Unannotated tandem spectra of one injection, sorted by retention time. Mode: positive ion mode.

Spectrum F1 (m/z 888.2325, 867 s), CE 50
110.0714 100
654.0247 43
499.6659 40
129.1027 31

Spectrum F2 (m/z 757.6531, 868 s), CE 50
750.4311 100
701.2231 93

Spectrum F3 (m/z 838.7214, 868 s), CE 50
120.0807 100
110.0709 94
809.1619 92
588.7231 90
469.6901 85
441.0299 82
374.6621 81

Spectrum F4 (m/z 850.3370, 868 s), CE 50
839.6616 100

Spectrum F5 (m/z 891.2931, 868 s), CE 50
767.4456 100
654.3586 72
553.3123 57
813.4189 44
820.4846 43
768.4501 42
655.3673 38
887.5281 35
866.5052 32
696.3699 31

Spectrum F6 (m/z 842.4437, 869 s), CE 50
5989.3604 100
1157.2286 68

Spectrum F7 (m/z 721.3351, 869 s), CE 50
720.8586 100
722.4208 66

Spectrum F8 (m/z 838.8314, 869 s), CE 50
110.0715 100
614.7369 40
124.9893 40
371.9802 38
351.7697 36

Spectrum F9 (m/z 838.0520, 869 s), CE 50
514.9043 100
465.4590 96
245.6191 92

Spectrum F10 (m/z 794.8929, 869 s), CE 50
341.0587 100
164.2114 96
324.2090 89
256.8084 83

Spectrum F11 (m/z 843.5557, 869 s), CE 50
829.4256 100

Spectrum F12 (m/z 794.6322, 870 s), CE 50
228.4220 100
577.8138 66
241.3392 63
103.0407 57

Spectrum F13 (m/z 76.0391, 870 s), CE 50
76.0393 100
51.3219 97
41.0942 96
49.2035 94
42.8787 91
63.6533 91
41.1519 87

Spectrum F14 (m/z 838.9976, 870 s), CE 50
110.0712 100
129.1023 58
721.0200 37
601.7377 37
120.0810 36
745.3445 36
219.0910 34
124.8812 33

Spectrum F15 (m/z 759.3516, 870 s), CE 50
521.8884 100
586.2719 77
577.2516 77
434.9569 72

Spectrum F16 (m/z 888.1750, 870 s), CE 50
110.0713 100
228.4285 70
369.0096 51
357.9128 49
460.6138 48
263.4247 43

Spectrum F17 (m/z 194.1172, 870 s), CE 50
135.0440 100
194.1178 50
107.0493 37
58.0651 22

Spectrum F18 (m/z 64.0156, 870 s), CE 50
50.8876 100

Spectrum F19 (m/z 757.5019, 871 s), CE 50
755.0936 100
654.3564 79
448.2567 71

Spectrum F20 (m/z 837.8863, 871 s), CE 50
228.4350 100
110.0713 95
548.6170 51
213.0902 45
111.4139 44
366.4852 43

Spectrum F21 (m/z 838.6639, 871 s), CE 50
120.0812 100
110.0711 96
481.1906 46
192.1686 46
115.0755 44
119.1326 44

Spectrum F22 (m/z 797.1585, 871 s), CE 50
654.3613 100
767.4398 84
467.1867 68
553.3101 68
750.4223 51
772.9269 50
639.1238 45
655.3674 44
772.4250 37
441.1954 36

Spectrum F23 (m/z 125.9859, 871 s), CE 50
108.0444 100
84.9596 41
40.1369 33
60.4228 32
73.8261 30

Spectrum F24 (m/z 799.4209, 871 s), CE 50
799.5819 100
3541.3645 80
883.1375 76
2505.1113 71

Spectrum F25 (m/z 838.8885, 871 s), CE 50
110.0714 100
129.1023 35
796.5408 34
267.9128 32
120.0815 30

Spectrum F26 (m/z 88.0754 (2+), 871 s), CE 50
88.0756 100
70.0650 54
43.0178 23
41.4277 10
103.7873 9
52.9867 9
44.8271 9
60.2221 8
113.0025 8
103.2773 8

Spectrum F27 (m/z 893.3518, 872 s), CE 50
581.9312 100

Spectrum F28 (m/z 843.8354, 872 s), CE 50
437.4188 100
831.7588 94

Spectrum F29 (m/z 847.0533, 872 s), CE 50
768.4099 100

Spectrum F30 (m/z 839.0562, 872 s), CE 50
110.0714 100
129.1014 83
105.9056 49
360.5873 43

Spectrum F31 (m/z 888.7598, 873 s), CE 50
110.0714 100
644.8628 31
826.6812 29
305.0236 29

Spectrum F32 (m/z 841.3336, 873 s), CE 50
767.4387 100
654.3608 83
772.9308 44
553.3118 43
768.4437 42
772.4177 38
820.4908 32
655.3610 30
466.2784 29
791.4085 28

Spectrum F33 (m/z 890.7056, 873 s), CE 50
767.4359 100
654.3550 81
553.3099 64
749.4472 39
820.4788 38
768.4471 37
772.4194 32
467.1876 31
637.3374 31
445.2104 29

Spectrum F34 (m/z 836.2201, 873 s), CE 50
110.0718 100
384.8082 46
352.5610 42
140.1993 41
228.4291 41
323.6905 40

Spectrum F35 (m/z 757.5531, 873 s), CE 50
487.1216 100

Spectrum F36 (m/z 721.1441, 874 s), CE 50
721.1461 100
750.0577 69

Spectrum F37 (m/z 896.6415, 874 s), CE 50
896.6459 100
876.2975 99
689.1489 87
541.2988 85
641.1219 81
461.4055 81
473.0002 78
578.5811 78
773.4272 76
803.2112 74

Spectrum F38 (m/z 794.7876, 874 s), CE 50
86.0960 100
466.4401 100
441.4493 97
170.9905 94
466.5308 91
549.5941 90
138.8164 87

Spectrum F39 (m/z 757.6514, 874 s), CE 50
756.3607 100
888.0523 97
1052.5540 91
1282.0143 89

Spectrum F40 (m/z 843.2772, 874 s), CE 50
815.0618 100
524.2457 74
489.6086 72

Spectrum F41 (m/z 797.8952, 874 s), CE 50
654.3549 100
749.4344 83

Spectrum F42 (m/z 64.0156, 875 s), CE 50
45.8194 100
54.9308 94
49.9367 92
56.1870 90
59.2514 89
55.9302 89
53.4668 89
55.7862 89
57.1759 89
44.1644 87

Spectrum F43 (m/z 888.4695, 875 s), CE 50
110.0714 100
129.1018 48
120.0810 47
714.8223 34
93.0460 34
284.2446 33
192.9404 26

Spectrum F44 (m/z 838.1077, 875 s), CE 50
94.1281 100
170.9784 90
233.0730 89
96.9428 87

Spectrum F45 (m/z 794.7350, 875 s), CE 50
110.0717 100
83.1676 97
238.3615 97
354.9111 93
156.0302 92
223.3043 92
118.5666 91
154.3943 87

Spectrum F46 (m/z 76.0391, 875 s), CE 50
65.4176 100
63.4713 97

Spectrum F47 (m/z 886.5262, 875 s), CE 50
110.0712 100
129.1024 67
120.0812 60
644.1600 32
621.3726 29
123.9997 27
168.1342 26

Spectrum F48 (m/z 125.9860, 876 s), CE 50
108.0447 100
42.9957 35
84.9598 34

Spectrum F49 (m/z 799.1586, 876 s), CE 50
749.4335 100

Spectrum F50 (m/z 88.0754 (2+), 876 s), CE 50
88.0756 100
70.0652 38
43.0178 23
156.5334 9
113.5946 8
47.3760 8
40.8929 7

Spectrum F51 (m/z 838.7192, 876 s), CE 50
110.0714 100
136.0757 53
120.0811 43
130.6396 35
268.4680 34
129.4254 32

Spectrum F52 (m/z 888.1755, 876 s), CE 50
110.0712 100
120.0805 45
157.7292 33
145.7619 33
106.4886 30
316.5211 30
339.2900 29

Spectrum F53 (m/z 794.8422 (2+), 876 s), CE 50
151.0561 100
1093.6002 100

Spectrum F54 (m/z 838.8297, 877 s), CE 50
110.0713 100
120.0806 45
129.1022 42
715.7746 39
114.1567 37

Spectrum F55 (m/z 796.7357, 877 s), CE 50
654.3592 100
767.4412 93
467.1905 46
636.8394 46
655.3615 40
671.3506 36
553.3059 35
727.3602 34
512.6057 34
538.2347 32

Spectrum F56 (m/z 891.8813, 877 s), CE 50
881.1650 100
631.3463 81

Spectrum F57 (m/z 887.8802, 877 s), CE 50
110.0713 100
228.4305 65
765.8682 60
263.2645 43
106.5890 39

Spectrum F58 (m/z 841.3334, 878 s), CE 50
767.4416 100
654.3612 88
553.3102 48
772.4274 42
467.1891 38
621.3479 38
772.9268 35
749.4466 35
656.3701 34
538.2255 32

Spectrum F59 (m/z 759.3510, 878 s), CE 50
689.6560 100
449.0747 84

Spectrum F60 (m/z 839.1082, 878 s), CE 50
110.0714 100
120.0803 35
634.3107 35
558.9846 32
284.8321 30
571.2588 28

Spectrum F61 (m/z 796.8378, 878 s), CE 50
654.3586 100
767.4450 98
553.3086 57
467.1903 51
796.8339 41
655.3584 39
750.4338 35
759.9208 32
607.3445 30
637.3362 29

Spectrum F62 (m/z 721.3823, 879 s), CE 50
720.4803 100
5882.9048 88
1414.4611 70

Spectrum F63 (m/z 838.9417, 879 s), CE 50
110.0708 100
120.0807 66
129.1018 60
829.0312 50
152.9068 48
628.0435 48
801.3124 47
262.9355 43
277.7477 43
319.7225 42

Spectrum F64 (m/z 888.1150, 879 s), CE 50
110.0718 100
423.9985 52
710.9055 46
618.8282 42
183.0157 39
156.1079 37

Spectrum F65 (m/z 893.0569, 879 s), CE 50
1093.5651 100
4143.9902 96
894.0687 88
928.2030 72

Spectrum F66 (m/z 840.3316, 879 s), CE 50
454.0330 100

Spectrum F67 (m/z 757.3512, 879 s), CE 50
693.3794 100
654.3615 92
748.4118 63
655.3702 59
435.8422 49

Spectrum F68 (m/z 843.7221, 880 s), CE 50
767.4464 100
526.1553 90

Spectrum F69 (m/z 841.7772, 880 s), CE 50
767.4467 100
654.3610 87
768.4498 49
553.3075 47
467.1895 42
769.4235 40
772.9244 40
820.4860 37
538.2257 35
637.3397 34

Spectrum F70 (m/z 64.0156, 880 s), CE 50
48.3966 100

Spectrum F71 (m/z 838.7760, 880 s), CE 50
110.0713 100
129.1017 46
120.0806 43
229.5255 40
121.1979 39
113.6267 35
115.2549 33

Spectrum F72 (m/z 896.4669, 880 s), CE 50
729.8279 100

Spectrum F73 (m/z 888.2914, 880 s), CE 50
110.0714 100
120.0805 57
510.3294 56
136.0762 48

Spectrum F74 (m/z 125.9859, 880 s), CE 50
108.0445 100
84.9597 82
63.0602 47

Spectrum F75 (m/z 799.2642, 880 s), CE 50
767.4489 100
598.6033 79
588.6096 75

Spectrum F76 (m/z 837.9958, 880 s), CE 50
403.1131 100
495.7126 82

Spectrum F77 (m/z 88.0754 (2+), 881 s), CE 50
88.0755 100
70.0651 48
43.0178 29
71.0491 12
76.5030 10
93.8913 9
135.0571 9
140.7970 8
43.8371 8

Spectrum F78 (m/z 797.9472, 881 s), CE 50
695.1109 100
497.2293 90

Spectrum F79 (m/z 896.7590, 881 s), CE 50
654.3574 100

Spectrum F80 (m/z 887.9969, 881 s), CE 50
110.0715 100
129.1030 39
742.6952 33
594.3734 29
422.8578 28

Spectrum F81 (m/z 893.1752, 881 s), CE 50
1121.9683 100
975.2281 92
923.4716 81

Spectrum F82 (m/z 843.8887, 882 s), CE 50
767.4418 100
536.3178 97

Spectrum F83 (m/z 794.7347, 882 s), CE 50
217.8566 100
287.8437 98
261.8289 94
458.3690 94
531.8875 90

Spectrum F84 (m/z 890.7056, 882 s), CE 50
767.4400 100
654.3542 98
553.3101 44
772.4299 44
655.3625 42
749.4398 37
820.4833 31
400.1619 29
637.3257 29
768.4575 27

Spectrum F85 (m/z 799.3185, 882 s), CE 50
767.4471 100

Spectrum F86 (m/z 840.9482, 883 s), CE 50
654.3585 100
767.4424 81
553.3142 48
768.4457 38
524.2507 38
772.4232 37
467.1873 36
693.3778 31
749.4367 31
820.4925 30

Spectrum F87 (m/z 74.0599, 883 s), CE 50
46.0651 100
74.0601 8

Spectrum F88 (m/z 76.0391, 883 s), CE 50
76.0395 100
59.4264 83

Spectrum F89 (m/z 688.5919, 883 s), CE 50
110.0712 100
86.0964 54
84.0810 34
120.0811 32

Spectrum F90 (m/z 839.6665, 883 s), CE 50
110.0716 100
129.1017 71
120.0806 49
217.2145 33

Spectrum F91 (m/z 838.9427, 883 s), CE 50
110.0716 100
129.1022 49
572.2334 38
93.9788 35
181.8443 34
234.9462 34

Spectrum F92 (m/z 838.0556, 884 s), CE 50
110.0714 100
780.7248 93
174.1978 91
766.4073 90
804.3397 86
130.8309 81
445.4205 73

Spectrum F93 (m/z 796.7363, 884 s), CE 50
654.3626 100
767.4403 88
655.3608 50
699.8809 42
708.3594 38
637.3464 34
687.3671 31

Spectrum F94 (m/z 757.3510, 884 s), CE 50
654.3604 100
528.3036 41
539.5804 39

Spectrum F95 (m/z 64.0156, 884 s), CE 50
44.1870 100
43.3594 95
54.1167 91
61.9939 91
45.1614 91
56.6292 89
46.8527 87
54.2192 87
42.7199 85
50.3453 84

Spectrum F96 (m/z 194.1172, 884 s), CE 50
135.0440 100
194.1179 43
58.0651 27
107.0493 16
93.8672 16

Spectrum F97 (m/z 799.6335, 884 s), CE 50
2714.8145 100
4559.6719 100
799.1680 97
2006.1514 92

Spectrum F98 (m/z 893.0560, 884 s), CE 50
654.3587 100
772.4205 67

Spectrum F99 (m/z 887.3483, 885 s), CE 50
110.0716 100
120.0806 46
278.7243 42
103.8861 37
169.9858 37
374.8189 33

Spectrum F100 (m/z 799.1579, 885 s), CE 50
654.3568 100
605.7917 73

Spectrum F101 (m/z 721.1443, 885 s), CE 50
496.4056 100

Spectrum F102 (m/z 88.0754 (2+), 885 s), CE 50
88.0757 100
70.0651 61
43.0179 27
95.6435 10
65.8827 10
63.5340 10
106.4174 10
66.5481 8
43.5145 8

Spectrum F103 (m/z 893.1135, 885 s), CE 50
767.4416 100
497.2201 80
654.3580 72

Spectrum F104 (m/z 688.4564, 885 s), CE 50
110.0713 100
84.0809 78
86.0965 66
129.1027 45
146.8141 34
431.4741 33
682.3314 31
120.0811 31

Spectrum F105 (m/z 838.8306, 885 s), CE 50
110.0714 100
829.5626 39
129.1033 36
120.0812 34

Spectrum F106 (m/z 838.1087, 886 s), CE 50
110.0719 100
112.0532 52
578.7107 48
210.1376 46

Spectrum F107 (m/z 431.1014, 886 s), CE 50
177.0331 100
130.0502 93
231.0431 73
84.0444 65
126.0343 42
302.0595 38
185.0393 30
85.0403 28
112.0395 27
181.1372 27

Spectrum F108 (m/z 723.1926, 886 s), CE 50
110.0713 100
86.0964 61
129.1026 54
120.0810 48
84.0809 32
174.7868 27
497.8726 25

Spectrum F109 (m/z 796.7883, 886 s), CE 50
654.3607 100
767.4491 63
553.3080 46
768.4319 45
626.3378 41
637.3424 39
400.1603 39
554.2998 32
577.3213 32
779.4324 31

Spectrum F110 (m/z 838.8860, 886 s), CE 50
110.0713 100
576.4279 38
93.0446 37
330.7883 35
96.1225 35
204.0213 32

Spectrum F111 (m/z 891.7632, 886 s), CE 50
838.4147 100
608.4120 87

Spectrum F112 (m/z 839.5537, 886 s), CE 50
110.0715 100
120.0817 46
129.1025 33
94.9958 32
122.9571 31
403.0488 29
330.8479 28
655.5933 27
730.5818 27

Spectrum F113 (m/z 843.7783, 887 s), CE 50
835.9810 100
573.8301 79
670.3172 73

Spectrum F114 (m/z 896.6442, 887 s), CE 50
654.3571 100
408.2117 87

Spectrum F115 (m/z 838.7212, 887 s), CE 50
110.0716 100
129.1021 49
120.0807 44
161.0807 44
633.1567 42
127.9646 39

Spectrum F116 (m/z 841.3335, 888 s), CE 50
654.3565 100
767.4407 68
772.4311 38
553.3087 36
820.4850 29
655.3611 29
656.3669 28
768.4489 28
467.1875 27
546.2617 25

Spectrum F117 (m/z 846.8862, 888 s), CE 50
453.4175 100

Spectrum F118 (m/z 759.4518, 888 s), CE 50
735.0554 100
546.7404 75

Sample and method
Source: Homo sapiens (uninfected)
Acquired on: Thermo Orbitrap Exploris 240
Time: 12 h
Material: red blood cells
Treatment: vehicle (DMSO)
Health: uninfected
Run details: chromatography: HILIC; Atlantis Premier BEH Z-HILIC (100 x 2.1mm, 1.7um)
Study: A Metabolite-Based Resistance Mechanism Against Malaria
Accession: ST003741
